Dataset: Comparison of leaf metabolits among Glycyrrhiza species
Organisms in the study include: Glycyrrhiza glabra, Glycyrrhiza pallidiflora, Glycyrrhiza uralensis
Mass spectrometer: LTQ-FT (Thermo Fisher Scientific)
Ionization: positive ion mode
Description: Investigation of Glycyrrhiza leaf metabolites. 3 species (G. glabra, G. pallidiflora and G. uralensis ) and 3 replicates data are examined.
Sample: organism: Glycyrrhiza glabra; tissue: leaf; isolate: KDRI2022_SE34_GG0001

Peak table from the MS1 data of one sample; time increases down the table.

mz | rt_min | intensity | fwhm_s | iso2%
843.488 | 49.16 | 5.9e4 | 13 | 11
838.533 | 49.16 | 2.6e4 | 13 | -
376.038 | 49.19 | 6.1e4 | 43 | -
451.340 | 49.19 | 4.4e4 | 20 | -
1123.596 | 49.19 | 4.3e4 | 104 | 27
308.001 | 49.19 | 3.7e4 | 31 | -
309.998 | 49.19 | 3.0e4 | 39 | 35
665.275 | 49.19 | 2.5e4 | 11 | -
235.181 | 49.22 | 5.0e4 | 9 | -
737.370 | 49.22 | 4.2e4 | 16 | -
991.562 | 49.36 | 6.0e4 | 33 | -
986.606 | 49.40 | 6.1e4 | 35 | 17
465.319 | 49.53 | 1.0e5 | 19 | -
235.180 | 49.53 | 4.5e4 | 16 | -
822.538 | 49.53 | 4.0e4 | 15 | 13
477.355 | 49.53 | 3.0e4 | 28 | -
827.493 | 49.59 | 1.2e5 | 15 | 14
827.448 | 49.59 | 2.7e4 | 15 | 16
376.038 | 49.62 | 5.8e4 | 7 | -
498.286 | 49.62 | 3.6e4 | 12 | -
503.241 | 49.65 | 6.4e4 | 12 | -
308.001 | 49.82 | 3.8e4 | 16 | -
235.181 | 49.85 | 5.1e4 | 14 | -
235.177 | 49.85 | 2.8e4 | 55 | -
376.040 | 49.89 | 5.3e4 | 8 | 103
643.254 | 49.92 | 3.8e4 | 18 | -
621.271 | 49.95 | 9.0e4 | 18 | -
376.038 | 49.95 | 6.4e4 | 25 | -
235.181 | 49.95 | 5.1e4 | 34 | -
510.322 | 49.99 | 1.2e5 | 6 | -
515.277 | 49.99 | 6.8e4 | 6 | -
307.994 | 50.10 | 5.4e4 | 12 | 70
540.613 | 50.10 | 4.5e4 | 13 | -
307.998 | 50.10 | 4.2e4 | 12 | -
304.634 | 50.16 | 3.2e4 | 19 | -
810.401 | 50.35 | 1.1e5 | 178 | -
610.260 | 50.35 | 7.5e4 | 178 | -
610.275 | 50.35 | 5.0e4 | 174 | -
607.266 | 50.42 | 3.4e4 | 23 | -
304.641 | 50.48 | 5.9e4 | 31 | -
397.213 | 50.48 | 2.9e4 | 16 | -
397.212 | 50.82 | 3.1e4 | 22 | -
304.641 | 51.12 | 5.4e4 | 14 | -
810.373 | 51.62 | 1.1e5 | 176 | -
1101.698 | 51.62 | 8.4e4 | 173 | 27
811.922 | 51.62 | 5.6e4 | 80 | -
304.634 | 51.62 | 3.3e4 | 86 | -
397.212 | 51.62 | 3.2e4 | 31 | -
625.276 | 51.62 | 2.8e4 | 119 | -
829.391 | 51.62 | 2.7e4 | 88 | -
810.439 | 51.62 | 2.6e4 | 138 | -
811.403 | 51.65 | 4.6e4 | 122 | -
304.643 | 51.98 | 1.1e5 | 9 | -
821.408 | 51.98 | 6.8e4 | 163 | -
811.936 | 51.98 | 6.2e4 | 16 | -
405.213 | 51.98 | 4.0e4 | 11 | -
397.216 | 51.98 | 3.4e4 | 18 | -
304.646 | 51.98 | 3.3e4 | 9 | -
405.464 | 51.98 | 3.0e4 | 9 | -
304.637 | 51.98 | 2.7e4 | 14 | -
397.212 | 52.06 | 2.7e4 | 14 | -
304.641 | 52.20 | 3.5e4 | 26 | -
397.213 | 52.20 | 2.9e4 | 39 | -
304.641 | 52.62 | 4.1e4 | 32 | -
304.634 | 52.85 | 3.0e4 | 59 | -
607.266 | 52.85 | 2.8e4 | 56 | -
810.417 | 53.16 | 8.8e4 | 12 | -
810.401 | 53.16 | 2.7e4 | 12 | -
810.373 | 53.16 | 2.6e4 | 12 | -
810.417 | 53.93 | 1.3e5 | 12 | -
610.286 | 53.93 | 5.8e4 | 15 | 3
810.401 | 53.93 | 3.8e4 | 12 | -
810.374 | 53.93 | 3.5e4 | 12 | -
810.418 | 55.39 | 3.9e4 | 18 | -
